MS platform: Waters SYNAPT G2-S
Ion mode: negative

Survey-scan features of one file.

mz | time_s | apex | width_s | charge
705.809 | 714 | 2.5e2 | 31 | -
757.813 | 714 | 2.0e2 | 40 | -
434.857 | 714 | 1.8e2 | 23 | -
832.787 | 714 | 1.7e2 | 132 | -
586.810 | 714 | 1.6e2 | 23 | -
684.730 | 714 | 1.3e2 | 20 | -
458.868 | 717 | 6.5e2 | 23 | -
762.761 | 717 | 5.6e2 | 120 | -
826.802 | 717 | 2.9e2 | 44 | -
831.755 | 717 | 2.6e2 | 44 | -
132.901 | 717 | 2.4e2 | 31 | -
236.961 | 717 | 1.5e2 | 40 | -
389.161 | 722 | 5.1e2 | 28 | -
832.737 | 722 | 2.5e2 | 40 | -
826.731 | 722 | 2.0e2 | 56 | -
791.772 | 722 | 2.0e2 | 36 | -
410.313 | 722 | 1.9e2 | 23 | -
610.815 | 725 | 6.8e2 | 31 | -
848.727 | 725 | 3.4e2 | 36 | -
239.067 | 725 | 3.1e2 | 92 | -
134.007 | 725 | 2.4e2 | 44 | -
340.865 | 725 | 2.1e2 | 36 | -
396.884 | 730 | 2.8e2 | 112 | -
848.766 | 730 | 2.2e2 | 53 | -
172.958 | 730 | 1.8e2 | 96 | -
578.864 | 730 | 1.8e2 | 56 | -
673.860 | 733 | 1.7e2 | 25 | -
512.920 | 733 | 1.7e2 | 53 | -
421.224 | 733 | 1.4e2 | 21 | -
426.833 | 733 | 1.4e2 | 48 | -
142.996 | 738 | 3.6e2 | 120 | -
544.819 | 738 | 2.6e2 | 28 | -
596.833 | 738 | 2.3e2 | 59 | -
271.063 | 742 | 4.9e2 | 44 | -
721.775 | 742 | 2.9e2 | 43 | -
805.761 | 742 | 2.4e2 | 33 | -
233.155 | 742 | 1.7e2 | 28 | -
166.982 | 745 | 3.7e2 | 160 | -
754.727 | 745 | 3.3e2 | 72 | -
775.788 | 745 | 1.6e2 | 56 | -
747.779 | 745 | 1.2e2 | 33 | -
789.768 | 750 | 4.0e2 | 44 | -
553.856 | 750 | 4.0e2 | 40 | -
842.776 | 750 | 3.4e2 | 76 | -
311.201 | 750 | 2.6e2 | 124 | -
728.721 | 750 | 2.6e2 | 53 | -
246.037 | 750 | 2.5e2 | 104 | -
118.929 | 750 | 2.1e2 | 76 | -
417.897 | 750 | 2.0e2 | 31 | -
267.899 | 750 | 1.5e2 | 48 | -
213.015 | 753 | 7.5e2 | 172 | -
379.154 | 758 | 1.3e3 | 56 | 1
280.907 | 758 | 8.5e2 | 88 | -
265.948 | 758 | 4.6e2 | 60 | -
425.255 | 758 | 4.5e2 | 56 | -
737.749 | 758 | 4.0e2 | 25 | -
726.721 | 758 | 3.6e2 | 56 | -
395.129 | 758 | 2.6e2 | 20 | -
376.947 | 758 | 2.2e2 | 41 | -
279.163 | 761 | 1.2e3 | 28 | -
321.209 | 761 | 1.0e3 | 35 | 1
183.011 | 761 | 5.6e2 | 56 | -
515.126 | 761 | 2.4e2 | 28 | -
823.758 | 761 | 2.2e2 | 41 | -
351.220 | 766 | 5.4e2 | 32 | -
722.773 | 766 | 5.4e2 | 35 | -
338.865 | 766 | 5.1e2 | 104 | -
250.144 | 766 | 3.9e2 | 112 | -
752.735 | 766 | 3.1e2 | 16 | -
183.013 | 770 | 3.5e2 | 40 | -
256.903 | 770 | 3.1e2 | 40 | -
356.160 | 770 | 3.1e2 | 28 | -
814.783 | 770 | 3.1e2 | 28 | -
502.845 | 770 | 2.8e2 | 28 | -
738.764 | 770 | 2.7e2 | 28 | -
831.741 | 770 | 2.6e2 | 16 | -
364.858 | 770 | 2.4e2 | 56 | -
270.879 | 770 | 1.6e2 | 28 | -
531.105 | 770 | 1.6e2 | 28 | -
794.707 | 773 | 4.3e2 | 96 | -
490.814 | 773 | 4.2e2 | 121 | -
574.774 | 773 | 3.1e2 | 65 | -
165.041 | 773 | 3.0e2 | 48 | -
132.900 | 773 | 2.9e2 | 40 | -
213.038 | 773 | 2.8e2 | 49 | -
377.159 | 773 | 2.5e2 | 23 | -
492.811 | 773 | 2.1e2 | 120 | -
233.971 | 773 | 1.9e2 | 61 | -
313.163 | 778 | 8.4e2 | 56 | -
209.078 | 778 | 3.8e2 | 43 | -
408.851 | 778 | 2.4e2 | 48 | -
448.835 | 778 | 2.0e2 | 68 | -
157.012 | 781 | 6.6e2 | 184 | -
712.746 | 781 | 4.1e2 | 76 | -
600.780 | 781 | 3.8e2 | 56 | -
754.731 | 781 | 2.6e2 | 32 | -
417.896 | 781 | 2.5e2 | 20 | -
185.007 | 781 | 1.8e2 | 23 | -
491.357 | 786 | 3.1e2 | 101 | -
137.891 | 786 | 2.6e2 | 33 | -
